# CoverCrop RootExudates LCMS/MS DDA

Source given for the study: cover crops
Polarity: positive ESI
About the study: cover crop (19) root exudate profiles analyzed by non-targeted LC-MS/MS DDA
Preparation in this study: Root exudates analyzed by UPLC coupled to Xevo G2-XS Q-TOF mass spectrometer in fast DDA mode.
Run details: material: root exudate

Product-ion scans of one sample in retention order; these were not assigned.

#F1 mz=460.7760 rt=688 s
```text
69.070[391]
71.082[304]
81.039[463]
142.164[492]
162.092[376]
172.093[333]
178.138[565]
185.079[362]
209.130[434]
229.156[304]
246.132[478]
266.150[637]
293.258[651]
300.247[347]
303.225[405]
369.248[333]
385.319[391]
388.251[362]
409.818[362]
421.263[318]
443.326[463]
443.362[999]
```

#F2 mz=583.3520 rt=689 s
```text
87.085[218]
133.087[826]
140.066[160]
171.056[218]
177.116[294]
195.133[252]
221.140[420]
241.163[227]
256.264[285]
315.060[302]
371.241[269]
410.264[235]
413.303[202]
442.193[210]
476.082[218]
495.437[227]
496.318[176]
513.398[202]
525.355[999]
526.354[260]
542.296[613]
554.935[210]
```

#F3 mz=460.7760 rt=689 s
```text
81.069[333]
95.085[333]
132.088[450]
144.988[333]
157.066[450]
169.050[733]
175.109[350]
182.929[350]
187.150[466]
189.093[400]
229.135[383]
282.809[400]
313.200[999]
353.293[333]
390.280[333]
415.254[383]
421.179[433]
421.246[633]
443.257[733]
443.273[900]
444.354[700]
460.780[583]
```

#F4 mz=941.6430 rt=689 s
```text
135.083[47]
325.271[35]
445.291[28]
475.235[47]
579.366[38]
695.384[44]
717.342[28]
726.610[53]
756.870[28]
807.384[39]
854.253[28]
857.305[113]
862.205[38]
870.575[58]
896.399[36]
923.433[39]
924.482[35]
941.642[999]
```

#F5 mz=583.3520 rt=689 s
```text
67.020[413]
81.069[171]
89.061[263]
131.103[142]
133.085[999]
133.093[507]
244.922[235]
251.152[192]
289.150[185]
293.793[150]
337.276[178]
363.168[171]
371.227[513]
397.064[199]
397.229[242]
439.280[150]
443.381[150]
525.344[157]
541.266[150]
542.287[157]
543.171[150]
565.357[185]
```

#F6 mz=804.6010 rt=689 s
```text
87.046[110]
89.058[202]
89.062[168]
117.091[161]
131.072[110]
133.088[999]
134.090[98]
141.163[126]
161.117[181]
177.109[165]
217.160[169]
241.258[236]
285.270[236]
285.293[106]
329.305[342]
490.339[102]
545.245[165]
721.510[130]
787.584[551]
788.563[215]
788.588[391]
799.107[122]
```

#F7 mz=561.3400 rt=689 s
```text
125.096[197]
135.085[367]
141.068[206]
158.032[188]
276.731[206]
279.275[304]
326.922[206]
359.865[322]
369.246[268]
375.336[277]
376.314[268]
387.369[439]
429.923[215]
447.149[215]
476.324[215]
477.403[546]
521.013[188]
525.295[224]
525.334[540]
525.353[999]
532.351[788]
535.290[224]
```

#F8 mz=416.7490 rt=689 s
```text
95.098[551]
96.923[408]
151.014[469]
151.074[673]
179.080[999]
185.136[551]
197.079[449]
219.067[530]
231.051[408]
305.167[816]
318.176[469]
327.277[571]
358.041[428]
358.224[979]
375.226[530]
375.279[489]
375.332[551]
376.163[449]
376.182[387]
376.322[856]
377.185[866]
377.200[969]
```

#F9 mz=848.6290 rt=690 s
```text
89.067[68]
97.102[68]
117.104[316]
127.146[81]
161.129[92]
177.111[203]
221.133[83]
373.343[77]
379.144[83]
443.716[65]
468.933[74]
504.161[86]
574.130[72]
591.813[63]
617.378[65]
699.517[65]
711.661[63]
831.621[429]
832.602[99]
832.625[88]
845.136[68]
848.638[999]
```

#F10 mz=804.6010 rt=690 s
```text
71.086[54]
85.106[100]
131.075[89]
133.086[358]
133.096[54]
177.110[191]
265.168[167]
285.281[156]
285.298[56]
329.306[126]
329.318[87]
374.345[50]
401.169[61]
415.310[67]
441.265[74]
459.283[59]
461.370[59]
503.300[97]
774.495[63]
787.574[446]
788.572[215]
804.612[999]
```

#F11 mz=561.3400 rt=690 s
```text
165.161[121]
218.067[110]
224.142[131]
261.133[126]
316.833[115]
349.187[351]
383.708[141]
401.314[221]
413.257[121]
413.285[261]
419.255[256]
433.865[105]
438.292[151]
445.276[105]
472.188[110]
496.328[176]
501.325[201]
502.459[136]
515.210[115]
525.341[999]
525.370[808]
525.827[121]
```

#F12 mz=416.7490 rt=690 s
```text
119.083[387]
149.134[551]
171.108[510]
176.118[387]
177.052[428]
177.120[428]
199.147[387]
207.135[408]
217.032[408]
218.106[897]
235.261[795]
239.167[489]
255.100[387]
334.842[795]
352.038[551]
360.297[999]
376.184[897]
376.242[551]
376.279[408]
377.268[652]
399.272[428]
401.186[510]
```

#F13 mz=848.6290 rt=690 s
```text
117.097[187]
133.086[72]
161.119[40]
197.222[44]
219.128[65]
223.162[65]
232.092[42]
233.171[58]
233.186[53]
244.165[58]
265.164[74]
361.252[39]
374.343[39]
377.296[42]
508.343[37]
633.423[42]
715.279[60]
728.787[37]
736.892[100]
831.574[42]
832.588[76]
848.637[999]
```

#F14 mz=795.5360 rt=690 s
```text
107.969[27]
117.092[28]
133.094[58]
207.061[28]
254.111[27]
298.244[42]
301.191[54]
359.211[27]
361.892[25]
419.297[35]
457.280[29]
497.023[30]
563.917[30]
600.378[53]
690.409[80]
692.192[91]
754.287[37]
759.362[42]
764.851[30]
768.457[28]
777.484[28]
795.544[999]
```

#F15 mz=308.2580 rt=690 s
```text
95.088[705]
107.048[646]
109.107[999]
112.074[705]
119.087[823]
121.064[764]
145.104[705]
166.139[793]
184.885[617]
205.194[734]
207.104[617]
209.109[588]
221.126[617]
221.199[734]
223.138[823]
249.112[764]
265.174[793]
268.312[646]
278.195[588]
279.096[588]
293.218[617]
306.352[705]
```

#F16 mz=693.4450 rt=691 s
```text
99.006[15]
133.091[20]
373.248[15]
391.933[14]
428.075[29]
435.288[11]
449.543[28]
456.205[16]
461.280[11]
487.431[12]
492.814[12]
494.251[12]
498.831[17]
532.388[12]
543.058[11]
552.971[13]
572.411[15]
637.928[17]
664.927[13]
666.272[12]
676.535[12]
693.453[999]
```

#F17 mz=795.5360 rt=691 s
```text
225.199[581]
275.126[465]
359.188[441]
385.186[418]
392.732[697]
459.274[488]
459.359[465]
471.943[604]
496.410[534]
498.232[511]
574.193[581]
581.389[558]
607.378[581]
626.856[697]
645.474[534]
661.239[511]
707.514[488]
737.010[999]
766.493[581]
768.504[534]
769.392[465]
786.893[465]
```

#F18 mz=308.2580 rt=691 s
```text
85.101[597]
91.056[317]
95.048[645]
96.091[329]
98.981[256]
117.073[353]
124.113[268]
135.124[791]
168.990[268]
170.010[256]
184.890[317]
205.059[317]
221.084[377]
238.221[999]
249.080[341]
250.169[390]
251.171[280]
264.082[341]
264.099[390]
268.122[524]
278.005[280]
295.125[377]
```

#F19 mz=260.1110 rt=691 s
```text
109.095[162]
136.933[487]
141.008[162]
145.088[162]
145.101[122]
149.057[122]
155.072[447]
161.916[122]
188.160[149]
201.044[169]
202.043[122]
202.076[122]
203.953[196]
214.078[379]
221.126[142]
230.100[135]
243.089[169]
244.020[135]
244.104[162]
245.116[645]
245.129[999]
251.914[183]
```

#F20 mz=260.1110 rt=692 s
```text
97.103[71]
105.067[87]
107.048[87]
117.061[87]
133.064[95]
133.098[71]
141.006[71]
159.116[79]
173.078[99]
175.151[87]
179.043[91]
183.079[119]
219.099[87]
243.160[87]
245.110[429]
245.124[999]
246.197[99]
```

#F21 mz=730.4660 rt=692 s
```text
147.108[27]
173.155[23]
233.176[42]
257.168[20]
257.243[27]
334.274[20]
409.247[31]
427.362[20]
432.241[27]
494.479[21]
546.835[20]
554.181[23]
579.951[22]
627.366[20]
631.457[22]
646.065[20]
647.394[22]
681.449[20]
684.088[23]
693.450[35]
713.524[21]
730.475[999]
```

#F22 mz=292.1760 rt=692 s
```text
163.042[179]
171.089[224]
190.074[157]
195.100[306]
201.042[179]
209.126[276]
210.994[179]
215.203[320]
221.113[171]
234.223[194]
235.141[283]
236.152[999]
243.029[216]
249.149[185]
249.160[533]
250.092[403]
250.158[186]
251.167[327]
262.169[216]
277.094[335]
277.181[171]
292.177[346]
```

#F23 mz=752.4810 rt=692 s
```text
117.091[27]
117.098[45]
204.154[19]
252.203[16]
253.195[16]
261.041[19]
317.923[14]
376.256[19]
393.245[19]
532.777[20]
573.470[17]
582.510[26]
610.125[16]
615.474[23]
627.367[19]
633.456[16]
634.446[16]
672.213[19]
708.138[16]
735.125[19]
752.491[999]
```

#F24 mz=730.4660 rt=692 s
```text
151.108[13]
184.066[13]
187.095[24]
209.134[20]
249.188[23]
257.247[13]
263.176[15]
305.055[13]
361.231[17]
454.765[15]
491.195[26]
503.006[13]
503.367[25]
537.548[15]
572.378[83]
589.278[13]
615.962[22]
648.293[15]
662.724[15]
668.872[36]
689.945[17]
730.476[999]
```

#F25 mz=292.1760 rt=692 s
```text
81.072[130]
91.057[380]
134.090[120]
155.146[135]
174.107[364]
195.097[224]
221.121[131]
222.125[204]
222.131[448]
235.132[260]
236.134[139]
236.145[726]
237.150[255]
250.154[114]
250.169[156]
251.052[135]
263.170[268]
264.194[125]
277.096[588]
277.158[114]
277.185[350]
292.174[999]
```

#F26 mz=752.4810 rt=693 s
```text
118.972[15]
131.077[20]
133.085[21]
219.080[15]
235.133[15]
237.135[15]
343.171[15]
364.212[21]
460.930[23]
488.954[25]
524.901[14]
532.887[14]
562.445[27]
574.491[18]
586.030[16]
604.400[16]
669.991[15]
681.192[20]
711.428[25]
735.050[18]
742.135[18]
752.489[999]
```

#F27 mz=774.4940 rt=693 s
```text
117.098[39]
207.125[41]
292.238[30]
299.184[26]
302.837[25]
345.199[37]
345.214[46]
364.080[26]
405.295[26]
462.798[42]
479.283[30]
513.873[28]
566.248[37]
603.357[24]
605.306[45]
612.706[30]
692.938[26]
715.457[26]
722.953[24]
731.981[51]
751.432[32]
774.505[999]
```

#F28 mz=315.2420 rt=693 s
```text
57.074[744]
77.005[490]
85.095[490]
97.099[999]
129.070[509]
146.097[431]
148.050[470]
165.031[548]
177.126[588]
183.090[607]
186.999[470]
188.049[940]
189.130[450]
201.167[450]
203.145[607]
203.169[548]
215.878[490]
218.163[627]
231.118[411]
245.143[470]
256.276[783]
272.117[588]
```

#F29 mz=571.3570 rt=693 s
```text
59.048[350]
73.032[491]
80.951[999]
144.080[456]
166.138[403]
177.121[368]
178.114[613]
179.138[350]
238.081[368]
279.094[491]
303.246[438]
317.169[473]
323.153[385]
345.061[789]
354.850[385]
368.068[491]
372.235[613]
434.807[438]
468.028[456]
526.905[385]
538.849[526]
554.220[438]
```

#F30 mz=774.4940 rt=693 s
```text
104.105[34]
115.078[41]
135.078[53]
204.072[65]
240.180[50]
373.114[56]
380.329[36]
396.330[89]
421.244[36]
541.023[46]
548.745[44]
552.126[34]
554.069[50]
566.537[34]
599.188[65]
642.776[68]
659.366[147]
660.246[75]
717.365[38]
733.316[36]
747.415[36]
774.500[999]
```

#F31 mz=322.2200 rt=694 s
```text
80.951[262]
107.968[312]
108.019[250]
115.006[312]
134.098[275]
150.126[312]
163.148[287]
173.136[250]
200.198[262]
201.143[887]
211.062[262]
216.164[250]
219.198[300]
227.183[250]
233.228[325]
237.158[250]
240.181[999]
240.232[624]
250.081[312]
274.097[350]
280.202[362]
282.237[300]
```

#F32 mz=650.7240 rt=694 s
```text
133.090[256]
190.046[243]
207.165[500]
239.151[295]
255.073[423]
257.190[256]
270.290[653]
276.812[307]
346.206[461]
348.972[359]
371.257[295]
375.051[999]
404.347[474]
455.246[269]
457.267[333]
485.281[525]
506.358[602]
550.511[256]
570.270[320]
574.729[282]
611.270[333]
650.717[941]
```

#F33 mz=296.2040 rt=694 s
```text
71.011[466]
89.045[533]
91.058[999]
110.108[954]
123.069[488]
140.089[999]
158.105[910]
162.049[621]
166.092[533]
174.854[533]
184.110[688]
191.042[533]
209.061[511]
211.106[555]
226.092[621]
243.178[843]
253.081[666]
253.097[755]
255.246[597]
256.265[732]
267.126[666]
296.204[599]
```

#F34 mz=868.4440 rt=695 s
```text
123.117[29]
217.107[25]
497.924[46]
512.074[20]
524.427[41]
551.082[29]
557.394[26]
599.214[22]
613.350[26]
615.207[30]
619.687[30]
649.742[20]
650.369[22]
682.199[21]
708.489[31]
755.550[22]
779.502[23]
832.564[36]
833.094[27]
850.405[22]
861.171[30]
868.447[999]
```

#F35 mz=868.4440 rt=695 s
```text
155.183[22]
383.211[29]
406.228[21]
421.274[34]
517.421[21]
531.253[24]
630.505[22]
639.417[22]
658.146[28]
666.862[34]
668.817[54]
706.234[26]
718.554[43]
777.032[22]
786.984[37]
802.251[23]
822.534[22]
825.504[23]
828.306[22]
828.928[22]
852.278[22]
868.446[999]
```

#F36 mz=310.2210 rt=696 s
```text
97.068[451]
109.068[235]
123.083[333]
148.131[999]
149.054[284]
167.067[235]
175.080[323]
193.083[235]
204.088[460]
212.066[264]
214.162[245]
224.149[294]
225.145[382]
228.227[245]
236.134[225]
238.070[274]
239.169[284]
242.216[264]
253.094[323]
254.131[235]
269.116[558]
282.066[235]
```

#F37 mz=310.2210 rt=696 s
```text
69.070[281]
88.075[187]
97.066[187]
97.109[828]
97.952[195]
119.089[187]
135.116[331]
154.992[258]
163.128[289]
187.070[219]
194.126[281]
205.054[304]
215.150[187]
224.151[446]
228.238[999]
237.152[250]
252.173[234]
256.792[234]
292.062[265]
292.209[265]
294.151[422]
296.204[195]
```

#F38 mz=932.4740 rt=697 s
```text
101.058[28]
101.071[20]
117.085[13]
435.388[18]
495.594[15]
553.080[14]
655.670[16]
655.826[13]
686.449[13]
691.690[17]
697.116[17]
710.242[27]
847.612[14]
873.202[15]
886.375[13]
886.864[13]
891.810[28]
894.570[19]
896.597[13]
914.955[21]
923.756[15]
932.467[999]
```

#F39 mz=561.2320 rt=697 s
```text
89.067[444]
241.025[506]
257.165[296]
269.042[333]
322.693[284]
327.154[284]
361.018[296]
373.201[543]
393.126[284]
413.262[358]
421.305[333]
432.199[432]
441.229[296]
483.407[296]
502.223[308]
515.333[740]
516.237[321]
516.252[321]
517.465[333]
521.306[555]
525.855[999]
544.327[345]
```

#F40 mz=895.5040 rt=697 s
```text
117.102[22]
157.052[19]
167.109[16]
177.029[19]
213.115[17]
277.094[21]
313.077[22]
423.206[22]
541.485[35]
599.439[22]
624.865[16]
639.758[17]
641.285[20]
650.178[15]
754.483[18]
809.047[19]
811.426[15]
828.384[21]
835.551[16]
849.112[20]
861.553[22]
895.500[999]
```

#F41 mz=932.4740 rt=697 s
```text
101.060[68]
102.061[19]
111.116[14]
217.145[35]
301.151[28]
427.209[15]
427.236[25]
431.243[16]
435.284[17]
437.175[15]
523.079[22]
641.298[15]
771.286[17]
790.276[16]
797.406[17]
828.728[16]
829.326[20]
851.622[16]
863.451[21]
905.326[35]
911.008[17]
932.465[999]
```

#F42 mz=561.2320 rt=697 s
```text
133.073[319]
143.105[293]
166.095[999]
181.073[379]
210.157[267]
253.197[250]
299.079[250]
308.921[284]
319.242[525]
350.177[215]
393.134[233]
426.266[362]
435.254[353]
439.814[215]
453.179[241]
461.277[224]
463.419[250]
503.313[362]
504.790[250]
515.358[224]
520.301[336]
525.360[336]
```

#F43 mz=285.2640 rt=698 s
```text
69.068[342]
79.055[375]
86.097[326]
96.088[489]
102.092[408]
103.009[408]
105.077[522]
117.107[326]
121.083[375]
133.100[342]
136.065[342]
137.103[538]
161.100[408]
213.170[636]
223.054[717]
228.229[962]
229.225[359]
229.238[999]
244.116[473]
270.092[391]
270.134[424]
271.137[962]
```

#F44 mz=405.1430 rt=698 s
```text
59.059[253]
123.124[306]
131.071[240]
136.097[999]
147.109[240]
175.067[826]
175.100[373]
179.101[266]
198.236[360]
198.865[293]
329.182[346]
346.102[932]
349.141[333]
350.134[266]
354.287[293]
360.324[440]
364.263[333]
365.168[253]
365.189[480]
365.209[280]
368.102[440]
387.210[293]
```

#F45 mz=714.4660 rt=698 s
```text
60.052[35]
115.108[38]
117.088[33]
284.158[38]
297.267[35]
427.206[38]
433.239[41]
440.658[40]
459.507[35]
507.352[38]
573.482[155]
573.502[131]
573.520[49]
600.291[38]
618.285[35]
630.359[38]
634.489[40]
651.038[106]
669.399[41]
674.421[89]
675.750[35]
714.474[999]
```

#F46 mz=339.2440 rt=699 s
```text
83.090[371]
96.924[357]
107.081[300]
109.100[999]
111.117[300]
113.057[285]
135.116[385]
161.060[457]
163.149[528]
182.105[343]
185.046[285]
191.184[314]
213.175[471]
215.032[671]
242.156[343]
256.269[314]
258.124[285]
279.185[314]
312.265[285]
321.222[728]
321.234[328]
324.188[343]
```

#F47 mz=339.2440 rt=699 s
```text
81.072[932]
95.085[416]
109.113[400]
123.121[366]
124.015[583]
139.110[349]
163.140[349]
164.083[416]
177.132[466]
187.103[832]
189.047[366]
193.095[416]
201.092[349]
240.108[866]
251.085[483]
251.132[500]
255.723[400]
256.183[366]
291.964[433]
322.174[400]
322.183[999]
325.102[400]
```

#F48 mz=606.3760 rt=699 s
```text
99.081[142]
157.029[113]
235.905[113]
255.120[125]
255.158[113]
279.106[159]
291.229[193]
318.892[142]
321.055[255]
349.266[244]
359.137[113]
371.152[238]
375.212[125]
392.243[130]
451.267[142]
501.328[380]
508.495[136]
560.236[125]
562.712[187]
564.323[142]
589.359[119]
606.382[999]
```

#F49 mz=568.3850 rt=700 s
```text
115.103[338]
122.059[403]
164.921[387]
203.179[548]
250.151[451]
255.239[548]
266.171[403]
283.853[322]
297.927[516]
303.744[387]
365.192[564]
397.259[322]
443.279[354]
453.365[354]
457.321[403]
470.828[419]
480.304[338]
486.978[532]
509.469[419]
511.174[451]
523.155[548]
551.413[999]
```

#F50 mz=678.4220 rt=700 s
```text
133.090[278]
172.107[227]
186.916[278]
283.263[531]
298.277[430]
310.222[266]
337.229[253]
354.331[266]
399.285[303]
413.241[227]
438.232[266]
441.233[253]
450.966[240]
492.408[316]
535.267[227]
566.573[266]
608.203[266]
621.855[253]
636.265[771]
649.444[569]
651.338[999]
666.493[695]
```

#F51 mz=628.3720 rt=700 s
```text
59.047[231]
83.086[305]
99.081[244]
117.094[353]
133.088[999]
139.914[244]
177.126[378]
180.006[244]
190.135[439]
209.134[317]
221.171[280]
227.127[341]
339.087[317]
346.803[244]
363.236[268]
495.281[292]
511.389[317]
580.375[292]
581.796[329]
588.331[317]
610.594[268]
617.593[268]
```

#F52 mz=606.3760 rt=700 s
```text
101.095[53]
132.091[112]
136.080[48]
140.073[48]
246.078[64]
265.809[64]
273.106[51]
306.082[77]
343.025[59]
362.323[53]
369.181[48]
391.214[59]
417.314[96]
421.264[59]
493.306[59]
493.923[104]
531.420[64]
543.830[53]
544.472[56]
565.313[128]
589.441[64]
606.384[999]
```

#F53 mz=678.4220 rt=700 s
```text
203.088[61]
256.223[68]
258.940[96]
263.097[74]
319.236[84]
320.251[58]
388.108[76]
436.329[61]
513.223[68]
519.815[56]
554.238[63]
561.643[53]
563.501[84]
599.061[91]
607.464[142]
624.360[68]
634.343[58]
637.368[89]
642.924[56]
647.844[162]
671.314[68]
678.431[999]
```

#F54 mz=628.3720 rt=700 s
```text
89.060[327]
133.087[311]
149.103[344]
169.041[327]
175.137[327]
203.091[639]
221.146[426]
225.155[999]
234.187[721]
276.055[311]
372.291[377]
385.151[311]
391.111[360]
452.236[311]
457.321[426]
509.350[426]
531.362[377]
555.761[327]
556.302[344]
564.798[393]
583.393[622]
598.852[393]
```

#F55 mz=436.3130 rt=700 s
```text
91.056[94]
95.083[104]
98.968[193]
122.950[118]
143.104[94]
153.065[94]
153.074[152]
175.010[146]
187.155[226]
196.121[127]
220.166[999]
223.130[118]
277.257[104]
294.885[141]
311.254[99]
313.168[99]
354.312[122]
355.271[184]
395.236[516]
396.090[104]
396.267[297]
397.236[217]
```

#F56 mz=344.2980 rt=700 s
```text
107.084[104]
116.052[85]
116.060[142]
129.063[99]
147.032[99]
159.053[118]
161.036[85]
173.133[128]
187.011[95]
201.075[165]
205.132[99]
230.197[170]
257.137[90]
272.237[123]
285.188[109]
286.258[104]
295.240[113]
299.182[85]
302.253[213]
328.217[113]
328.260[170]
344.300[999]
```

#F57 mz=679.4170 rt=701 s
```text
77.041[39]
203.105[37]
208.132[53]
286.136[75]
401.252[39]
495.149[39]
509.945[39]
519.384[50]
523.364[37]
524.223[44]
538.618[43]
539.430[46]
567.449[64]
572.114[37]
586.819[62]
601.560[59]
611.892[91]
622.311[37]
634.399[60]
639.864[55]
651.852[55]
679.416[999]
```

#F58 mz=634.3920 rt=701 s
```text
152.112[334]
203.171[172]
327.840[220]
334.244[196]
348.073[110]
350.184[162]
358.111[124]
360.340[186]
380.241[291]
412.308[157]
424.785[129]
441.049[129]
489.312[153]
521.394[129]
523.587[138]
553.998[220]
574.139[115]
593.325[134]
595.844[138]
611.383[210]
616.347[124]
634.396[999]
```

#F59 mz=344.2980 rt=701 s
```text
97.104[238]
109.093[274]
109.103[226]
126.025[238]
135.130[738]
162.127[286]
165.055[250]
187.122[999]
189.071[226]
190.157[286]
197.106[238]
203.143[226]
217.192[309]
246.138[238]
260.232[250]
299.187[238]
303.245[250]
304.098[583]
308.247[476]
313.196[226]
329.185[238]
335.412[238]
```

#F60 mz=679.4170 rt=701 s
```text
163.072[62]
169.189[52]
225.080[73]
239.215[77]
283.268[75]
360.880[41]
376.293[73]
418.785[43]
422.114[58]
423.253[54]
430.089[64]
451.235[45]
499.200[45]
551.402[183]
592.877[47]
595.281[45]
621.410[45]
631.248[45]
633.310[73]
650.434[49]
669.970[84]
679.426[999]
```

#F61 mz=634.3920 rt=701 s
```text
115.078[394]
215.127[450]
216.150[380]
233.166[464]
257.133[352]
283.262[394]
329.164[380]
332.080[324]
359.139[999]
396.793[352]
458.015[267]
464.330[408]
477.322[310]
492.330[380]
504.330[492]
533.047[281]
550.140[267]
577.381[267]
598.873[521]
607.316[310]
619.358[295]
626.689[281]
```

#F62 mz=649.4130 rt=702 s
```text
305.241[253]
321.172[253]
349.198[240]
365.113[320]
425.355[333]
453.273[599]
477.323[253]
505.024[240]
510.278[280]
524.376[732]
538.513[266]
557.439[692]
606.368[253]
609.421[293]
620.425[999]
636.304[280]
645.402[320]
```

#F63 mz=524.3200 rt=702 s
```text
81.033[223]
103.044[140]
159.081[174]
164.986[202]
243.111[140]
244.112[188]
256.170[140]
283.168[133]
296.745[140]
343.122[147]
380.985[167]
389.335[230]
398.205[174]
399.159[140]
408.944[230]
440.313[167]
442.803[174]
483.342[999]
483.360[265]
507.335[216]
507.411[181]
514.416[140]
```
